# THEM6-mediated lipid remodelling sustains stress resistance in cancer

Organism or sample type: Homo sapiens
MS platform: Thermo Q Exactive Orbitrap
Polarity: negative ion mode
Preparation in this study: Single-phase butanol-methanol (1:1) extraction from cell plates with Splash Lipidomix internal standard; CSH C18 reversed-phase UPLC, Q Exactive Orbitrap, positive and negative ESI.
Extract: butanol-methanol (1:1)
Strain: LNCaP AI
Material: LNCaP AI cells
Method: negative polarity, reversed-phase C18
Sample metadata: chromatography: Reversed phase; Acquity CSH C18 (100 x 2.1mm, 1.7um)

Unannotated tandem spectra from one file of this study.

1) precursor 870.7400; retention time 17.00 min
96.9697 <359> / 97.9425 <204> / 98.9947 <214> /
194.9473 <432> / 291.1619 <278> / 311.1730 <235> /
442.8064 <520> / 460.8175 <1000> / 478.8286 <324> /
576.8102 <436>

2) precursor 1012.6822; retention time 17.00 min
96.9699 <663> / 164.1144 <687> / 249.0132 <643> /
268.7520 <668> / 299.3701 <602> / 535.6769 <690> /
596.7324 <649> / 620.7676 <1000> / 700.7452 <900> /
716.1099 <738> / 718.7473 <781> / 873.1265 <731> /
946.3397 <791>

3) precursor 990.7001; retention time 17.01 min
96.9701 <269> / 128.8956 <287> / 159.0890 <264> /
212.8749 <285> / 357.8528 <266> / 377.1503 <303> /
434.2007 <268> / 574.3704 <305> / 598.7905 <1000>

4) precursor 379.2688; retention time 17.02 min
71.8852 <611> / 85.0912 <648> / 139.0073 <1000> /
145.0237 <737> / 167.9289 <692> / 206.1102 <616> /
333.2615 <718>

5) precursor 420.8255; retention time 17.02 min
78.9589 <280> / 80.9650 <1000> / 181.9462 <303> /
207.9413 <273> / 262.7576 <267> / 402.8158 <312>

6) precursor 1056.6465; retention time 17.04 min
155.1750 <518> / 361.2082 <597> / 425.4354 <688> /
519.4481 <663> / 690.6705 <958> / 744.7076 <1000> /
752.6499 <728> / 824.5206 <828> / 834.4119 <660> /
958.7187 <627>

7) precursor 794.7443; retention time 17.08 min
55.9718 <143> / 96.9695 <219> / 135.9380 <182> /
172.9880 <163> / 198.9175 <229> / 229.0793 <162> /
321.8517 <173> / 442.8057 <217> / 464.7862 <704> /
500.8104 <225> / 526.7449 <1000> / 533.5885 <177> /
544.7549 <923> / 562.7678 <683> / 580.7747 <364> /
598.7961 <375>

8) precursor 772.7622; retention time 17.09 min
96.9694 <107> / 176.9359 <133> / 194.9477 <123> /
424.7970 <527> / 442.8085 <1000> / 460.8193 <797> /
478.8296 <614> / 522.7748 <124> / 558.7999 <94> /
576.8055 <375>

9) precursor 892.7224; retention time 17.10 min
72.9815 <173> / 79.1043 <186> / 198.9180 <245> /
275.8840 <196> / 336.3741 <230> / 464.7927 <316> /
544.7548 <968> / 580.7691 <255> / 598.7891 <1000>

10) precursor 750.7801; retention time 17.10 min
96.9698 <98> / 171.8565 <82> / 176.9370 <92> /
194.9471 <105> / 216.9286 <107> / 336.8871 <112> /
420.8264 <544> / 438.8355 <485> / 456.8471 <1000> /
493.1516 <93> / 516.3467 <85> / 541.5672 <82> /
634.8138 <85>

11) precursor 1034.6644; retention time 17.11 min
163.1352 <929> / 195.1720 <819> / 382.0360 <796> /
722.7080 <1000>

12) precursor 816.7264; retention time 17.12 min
59.0347 <432> / 60.9993 <505> / 78.9137 <417> /
258.2209 <604> / 268.3101 <469> / 347.6925 <509> /
548.7297 <663> / 566.7408 <712> / 584.7498 <917> /
602.7614 <1000>

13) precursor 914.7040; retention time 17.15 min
63.9655 <206> / 81.1065 <267> / 93.9349 <322> /
266.0811 <235> / 281.8368 <266> / 286.2799 <268> /
541.4474 <288> / 566.7361 <1000> / 584.7489 <993> /
620.7698 <372> / 664.7192 <371>

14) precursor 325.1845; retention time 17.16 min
69.0168 <9> / 72.9855 <9> / 183.0117 <16> /
243.0799 <11> / 305.6996 <9> / 325.1846 <1000>

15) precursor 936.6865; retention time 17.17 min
196.8330 <583> / 272.3401 <648> / 283.0762 <596> /
400.7790 <665> / 650.6774 <787> / 668.6893 <750> /
686.6994 <1000> / 704.7049 <769>

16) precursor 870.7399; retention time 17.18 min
62.9175 <213> / 96.9697 <283> / 104.0477 <236> /
194.9478 <321> / 300.6767 <236> / 429.7287 <289> /
442.8080 <347> / 460.8179 <445> / 478.8280 <390> /
558.7901 <311> / 576.8049 <1000> / 832.7162 <277>

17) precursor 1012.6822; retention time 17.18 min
79.8867 <897> / 82.8943 <847> / 96.9697 <881> /
284.9512 <1000>

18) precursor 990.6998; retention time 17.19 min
147.9557 <467> / 205.2575 <561> / 206.9858 <474> /
227.1185 <488> / 253.7315 <535> / 412.0749 <536> /
537.1782 <698> / 544.7538 <807> / 554.1932 <531> /
580.7711 <760> / 590.7647 <666> / 598.7850 <1000> /
852.9349 <570> / 945.1741 <559>

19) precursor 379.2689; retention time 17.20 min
57.9187 <460> / 139.0069 <1000> / 241.9077 <637> /
283.7576 <734> / 301.8893 <670> / 352.3803 <585>

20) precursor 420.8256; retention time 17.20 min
69.9435 <265> / 80.9648 <1000> / 100.8595 <237> /
115.0383 <217> / 141.0999 <229>

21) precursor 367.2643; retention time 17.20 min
62.0615 <37> / 149.0971 <238> / 205.1589 <83> /
367.2638 <1000>

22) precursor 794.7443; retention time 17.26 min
96.9695 <300> / 123.9654 <174> / 424.7971 <169> /
464.2175 <156> / 464.7888 <362> / 526.7446 <797> /
542.8596 <177> / 544.7529 <1000> / 562.7665 <732> /
580.7769 <639> / 598.7819 <358>

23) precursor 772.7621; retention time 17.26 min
56.9725 <73> / 96.9695 <386> / 176.9361 <103> /
194.9464 <99> / 198.9940 <69> / 405.6756 <84> /
424.7978 <541> / 442.8070 <1000> / 460.8195 <812> /
478.8262 <607> / 522.7744 <156> / 540.7838 <131> /
576.8051 <173> / 588.3202 <89> / 745.4391 <83>

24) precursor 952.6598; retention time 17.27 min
569.9797 <285> / 598.3501 <270> / 663.3425 <286> /
684.6633 <440> / 702.6732 <465> / 707.7480 <352> /
720.6817 <1000> / 733.5970 <333> / 733.7403 <321> /
756.6995 <404> / 778.9249 <309> / 832.3712 <347>

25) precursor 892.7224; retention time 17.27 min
116.1153 <257> / 118.1585 <208> / 132.1493 <225> /
175.0698 <210> / 177.8118 <230> / 394.7316 <218> /
464.7917 <402> / 526.7454 <320> / 527.5967 <287> /
544.7578 <510> / 562.7685 <292> / 598.7872 <1000>

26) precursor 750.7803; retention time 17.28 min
96.9700 <221> / 176.9352 <154> / 194.9467 <220> /
216.9292 <279> / 243.2203 <172> / 310.0193 <157> /
318.8767 <233> / 339.0903 <191> / 420.8254 <780> /
438.8378 <656> / 456.8470 <1000> / 473.2126 <184> /
537.0316 <188> / 624.0792 <181>

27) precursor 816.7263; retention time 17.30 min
108.0264 <533> / 213.8937 <480> / 247.8003 <502> /
528.9283 <490> / 548.7293 <991> / 584.7496 <953> /
602.7620 <1000>

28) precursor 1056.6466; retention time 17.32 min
109.8707 <617> / 142.1244 <567> / 459.2768 <698> /
690.6667 <896> / 806.6484 <1000> / 827.1601 <721> /
1027.0658 <874> / 1051.4879 <733>

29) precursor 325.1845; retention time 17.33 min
54.9528 <8> / 92.9165 <8> / 152.0803 <10> /
183.0119 <18> / 259.7415 <10> / 325.1846 <1000>

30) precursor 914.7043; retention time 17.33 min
216.9310 <542> / 312.2739 <572> / 481.4776 <713> /
566.7350 <919> / 584.7471 <1000>

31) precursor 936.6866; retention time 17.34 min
72.9242 <449> / 108.9271 <444> / 149.1823 <446> /
163.1985 <446> / 185.7985 <430> / 240.0036 <435> /
243.7527 <433> / 354.3281 <464> / 363.1402 <516> /
571.7919 <548> / 605.5361 <538> / 668.6860 <1000> /
686.6955 <954>

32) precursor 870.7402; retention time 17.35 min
83.8860 <429> / 359.2793 <460> / 442.8061 <650> /
460.8165 <1000> / 478.8307 <717> / 576.8075 <755> /
825.8085 <463>

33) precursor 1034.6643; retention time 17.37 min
91.0094 <746> / 101.1127 <793> / 136.0392 <759> /
152.1127 <801> / 237.8458 <933> / 919.7695 <1000>

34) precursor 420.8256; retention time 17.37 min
61.9876 <164> / 75.0866 <147> / 78.9586 <175> /
80.9650 <1000> / 300.8643 <190>

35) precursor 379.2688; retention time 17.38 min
87.8814 <468> / 90.9783 <635> / 139.0071 <1000> /
323.0045 <566> / 333.2632 <598>

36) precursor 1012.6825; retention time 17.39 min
214.9895 <875> / 377.6940 <787> / 718.7553 <1000> /
765.9512 <918> / 943.8868 <879>

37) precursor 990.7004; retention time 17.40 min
73.0005 <729> / 96.9694 <890> / 232.8021 <990> /
305.8923 <767> / 356.0790 <898> / 586.7126 <945> /
732.6313 <911> / 836.4228 <1000> / 922.7592 <887>

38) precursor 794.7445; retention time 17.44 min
87.8858 <198> / 96.9698 <383> / 194.9478 <168> /
343.0034 <169> / 348.8868 <170> / 424.7965 <216> /
464.7869 <339> / 500.8126 <324> / 526.7445 <1000> /
532.7566 <190> / 544.7560 <899> / 561.7054 <193> /
562.7670 <367> / 580.7778 <991> / 598.7855 <255>

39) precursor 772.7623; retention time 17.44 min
57.9590 <63> / 66.0484 <68> / 96.9696 <170> /
111.9297 <76> / 194.9482 <106> / 360.8597 <95> /
420.8265 <126> / 424.7965 <352> / 442.8081 <1000> /
460.8186 <715> / 478.8287 <633> / 522.7735 <143> /
540.7797 <120> / 558.7906 <93> / 576.8084 <158>

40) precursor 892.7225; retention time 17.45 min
96.9699 <299> / 392.0966 <281> / 453.3712 <280> /
469.9537 <285> / 526.7453 <388> / 544.7562 <582> /
562.7680 <388> / 598.7886 <1000> / 599.6997 <280> /
629.1924 <312> / 652.5527 <283>

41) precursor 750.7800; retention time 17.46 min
91.0229 <96> / 96.9700 <89> / 120.8728 <86> /
134.8836 <104> / 194.9469 <99> / 216.9288 <133> /
318.8761 <116> / 345.9218 <102> / 420.8238 <484> /
438.8355 <193> / 456.8461 <1000> / 745.4960 <103>

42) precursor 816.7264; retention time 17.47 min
96.1214 <202> / 99.9679 <205> / 167.1795 <210> /
204.9888 <203> / 231.8174 <218> / 474.8223 <295> /
566.7400 <495> / 584.7477 <1000> / 602.7568 <312>

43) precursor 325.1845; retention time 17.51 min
82.2601 <11> / 88.6234 <11> / 89.7188 <12> /
94.9242 <10> / 183.0126 <19> / 325.1846 <1000>

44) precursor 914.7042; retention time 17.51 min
70.0685 <531> / 90.9942 <577> / 96.9698 <678> /
525.1770 <854> / 545.4351 <710> / 566.7324 <1000> /
584.7421 <809> / 664.7210 <864>

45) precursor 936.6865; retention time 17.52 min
91.0101 <607> / 103.9026 <627> / 408.7072 <695> /
668.6868 <1000>

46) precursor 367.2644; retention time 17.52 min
141.9990 <40> / 149.0976 <166> / 205.1610 <78> /
367.2646 <1000>

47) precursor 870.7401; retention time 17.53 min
96.9696 <617> / 217.1146 <504> / 256.7219 <476> /
442.8041 <839> / 478.8281 <811> / 576.8057 <1000> /
765.2688 <588> / 853.0569 <615>

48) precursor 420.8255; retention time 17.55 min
72.9341 <410> / 78.9591 <674> / 80.9650 <1000> /
127.0429 <367> / 181.9475 <661>

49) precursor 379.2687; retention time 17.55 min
54.3686 <408> / 63.4537 <438> / 72.7263 <530> /
139.0071 <1000> / 188.5932 <574> / 226.6489 <562> /
290.6893 <587> / 319.5209 <551> / 371.2583 <622>

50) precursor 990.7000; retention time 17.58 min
82.0265 <439> / 93.0035 <474> / 132.9414 <527> /
389.7199 <506> / 540.1709 <522> / 598.7870 <1000>

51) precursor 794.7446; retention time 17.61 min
76.9681 <151> / 80.1060 <150> / 96.9694 <192> /
180.0161 <179> / 205.2379 <164> / 226.2129 <158> /
332.0712 <159> / 464.7871 <944> / 480.2681 <179> /
526.7428 <935> / 544.7548 <1000> / 551.0764 <161> /
562.7703 <683> / 580.7785 <729> / 598.7880 <602>

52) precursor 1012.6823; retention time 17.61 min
72.0011 <813> / 99.9383 <844> / 245.0262 <840> /
253.2834 <880> / 553.4203 <1000> / 775.9225 <965> /
902.2603 <934>

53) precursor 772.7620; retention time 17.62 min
96.9701 <161> / 194.9474 <128> / 220.0170 <91> /
318.8763 <178> / 347.2306 <99> / 424.7957 <150> /
442.8065 <1000> / 460.8189 <804> / 467.0777 <94> /
478.8311 <976> / 522.7733 <122> / 540.7792 <132> /
576.8068 <316> / 762.8177 <105>

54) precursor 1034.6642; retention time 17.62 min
79.9711 <777> / 87.8817 <729> / 144.8673 <796> /
312.0969 <1000> / 397.0526 <872> / 405.9532 <821>

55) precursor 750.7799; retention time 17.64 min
102.9665 <103> / 216.9276 <144> / 311.9713 <113> /
318.8717 <156> / 347.7467 <111> / 410.2012 <125> /
420.8270 <540> / 438.8382 <398> / 456.8482 <1000> /
609.2442 <120> / 669.9524 <133>

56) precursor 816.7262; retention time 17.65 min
70.9912 <442> / 145.0150 <491> / 157.1247 <524> /
157.8413 <477> / 165.1496 <440> / 198.9188 <451> /
267.9930 <488> / 566.7369 <1000> / 584.7440 <547> /
588.5887 <552> / 602.7600 <619> / 712.7300 <479> /
768.1042 <523>

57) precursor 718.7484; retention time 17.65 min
79.0581 <716> / 111.8643 <858> / 119.0651 <757> /
153.8408 <786> / 328.1678 <835> / 483.9969 <1000> /
508.1775 <875> / 596.1876 <885> / 643.5969 <835>

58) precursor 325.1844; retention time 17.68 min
53.0331 <9> / 183.0126 <18> / 276.1471 <14> /
308.1890 <11> / 325.1847 <1000>

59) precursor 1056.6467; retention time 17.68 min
92.0243 <742> / 319.7265 <873> / 391.9999 <890> /
395.3915 <1000> / 771.9356 <859>

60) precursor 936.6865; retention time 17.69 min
262.8978 <547> / 539.8021 <676> / 540.6508 <624> /
650.6757 <570> / 668.6882 <858> / 686.7021 <1000>

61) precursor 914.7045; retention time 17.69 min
71.0435 <531> / 84.9042 <547> / 180.9955 <506> /
498.3535 <664> / 542.9669 <644> / 584.7477 <1000> /
602.7597 <897> / 620.7645 <788>

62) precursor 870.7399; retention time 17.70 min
60.9415 <390> / 73.8799 <320> / 89.8712 <341> /
125.9060 <443> / 177.9623 <365> / 460.8190 <621> /
478.8298 <1000>

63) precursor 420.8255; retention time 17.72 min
78.9585 <250> / 80.9649 <1000> / 90.9939 <283> /
99.0724 <207> / 162.9435 <223> / 181.9478 <312> /
300.8644 <229> / 374.2374 <263>
